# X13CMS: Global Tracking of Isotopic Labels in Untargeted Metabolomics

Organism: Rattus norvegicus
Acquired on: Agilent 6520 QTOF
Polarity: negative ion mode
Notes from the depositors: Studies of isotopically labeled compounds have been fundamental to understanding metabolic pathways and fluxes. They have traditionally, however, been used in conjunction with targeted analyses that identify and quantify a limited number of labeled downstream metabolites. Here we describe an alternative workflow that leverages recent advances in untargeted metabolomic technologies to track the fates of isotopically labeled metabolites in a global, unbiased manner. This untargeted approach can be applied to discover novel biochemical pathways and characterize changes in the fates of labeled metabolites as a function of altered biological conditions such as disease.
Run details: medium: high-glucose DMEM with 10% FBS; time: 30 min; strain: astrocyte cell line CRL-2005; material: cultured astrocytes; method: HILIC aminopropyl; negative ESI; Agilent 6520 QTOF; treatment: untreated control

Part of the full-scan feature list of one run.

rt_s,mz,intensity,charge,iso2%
1339,214.032,3.1e3,-,-
1340,89.970,2.8e3,-,-
1340,714.395,2.7e3,-,-
1341,566.525,7.5e3,-,-
1341,700.414,3.3e3,-,-
1341,194.048,2.5e3,-,-
1342,304.741,6.1e3,-,-
1342,638.461,3.5e3,-,-
1343,644.452,3.8e3,-,-
1343,906.243,2.6e3,-,-
1344,156.990,7.8e3,-,-
1345,376.676,6.0e3,-,-
1345,510.564,5.8e3,-,-
1346,164.037,9.3e3,-,-
1347,584.496,5.3e3,-,-
1348,506.569,6.2e3,-,-
1348,640.458,5.4e3,-,-
1348,430.640,2.9e3,-,-
1349,568.522,6.2e3,-,-
1349,642.454,5.7e3,-,-
1350,512.561,3.2e3,-,-
1351,582.499,5.8e3,-,-
1351,70.946,2.7e3,-,-
1352,908.234,3.0e3,-,-
1353,580.504,4.1e3,-,-
1353,508.566,7.7e3,-,-
1353,374.679,6.6e3,-,-
1353,716.388,2.8e3,-,-
1354,170.854,5.5e3,-,-
1354,319.238,3.3e3,-,-
1354,227.994,2.7e3,-,-
1355,372.682,3.3e3,-,-
1356,452.605,5.0e3,-,-
1356,291.207,3.5e3,-,-
1357,586.495,3.2e3,-,-
1358,242.789,7.8e3,-,-
1359,140.975,4.9e3,-,-
1359,656.433,4.1e3,-,-
1359,718.387,2.3e3,-,-
1360,654.440,2.8e3,-,-
1360,446.614,2.4e3,-,-
1361,244.786,5.0e3,-,-
1362,450.608,6.2e3,-,-
1362,448.611,5.9e3,-,-
1363,142.972,5.3e3,-,-
1363,330.698,2.9e3,-,-
1364,522.544,4.6e3,-,-
1365,318.718,1.1e4,-,-
1365,468.579,3.0e3,-,-
1365,602.470,2.5e3,-,-
1366,528.537,2.6e3,-,-
1367,596.483,2.7e3,-,-
1368,182.833,1.0e4,-,-
1368,240.791,6.5e3,-,-
1369,336.132,4.2e3,-,-
1369,542.514,2.8e3,-,-
1369,672.409,2.6e3,-,-
1370,660.428,3.7e3,-,-
1370,378.673,3.6e3,-,-
1370,600.472,3.5e3,-,-
1372,314.724,7.4e3,-,-
1372,258.762,5.8e3,-,-
1372,598.477,3.6e3,-,-
1373,186.827,5.4e3,-,-
1373,256.765,3.8e3,-,-
1373,674.405,2.4e3,-,-
1374,334.134,1.1e4,1,-
1374,320.715,4.9e3,-,-
1375,783.238,7.2e3,1,-
1375,332.694,5.4e3,-,-
1375,658.429,4.2e3,-,-
1375,464.586,3.7e3,-,-
1376,184.830,1.2e4,-,-
1376,524.541,5.8e3,-,-
1376,526.538,4.7e3,-,-
1376,466.582,4.1e3,-,-
1376,540.518,2.9e3,-,-
1377,390.653,4.2e3,-,-
1377,394.647,2.5e3,-,-
1378,72.943,4.1e3,-,-
1378,172.957,2.9e3,-,-
1378,292.137,2.4e3,-,-
1380,260.760,3.7e3,-,-
1380,785.238,3.1e3,-,-
1381,334.692,4.4e3,-,-
1382,101.024,6.1e3,-,-
1382,392.650,4.5e3,-,-
1382,160.060,3.5e3,-,-
1383,248.047,3.2e3,-,-
1383,96.967,4.9e3,-,-
1383,131.081,3.8e3,-,-
1383,267.038,3.4e3,-,-
1385,285.009,5.4e3,-,-
1386,283.012,6.7e3,-,-
1386,129.040,4.3e3,-,-
1387,223.049,6.1e3,-,-
1387,126.019,2.7e3,-,-
1387,306.991,2.4e3,-,-
1388,249.040,7.2e3,-,-
1389,298.987,1.0e4,-,-
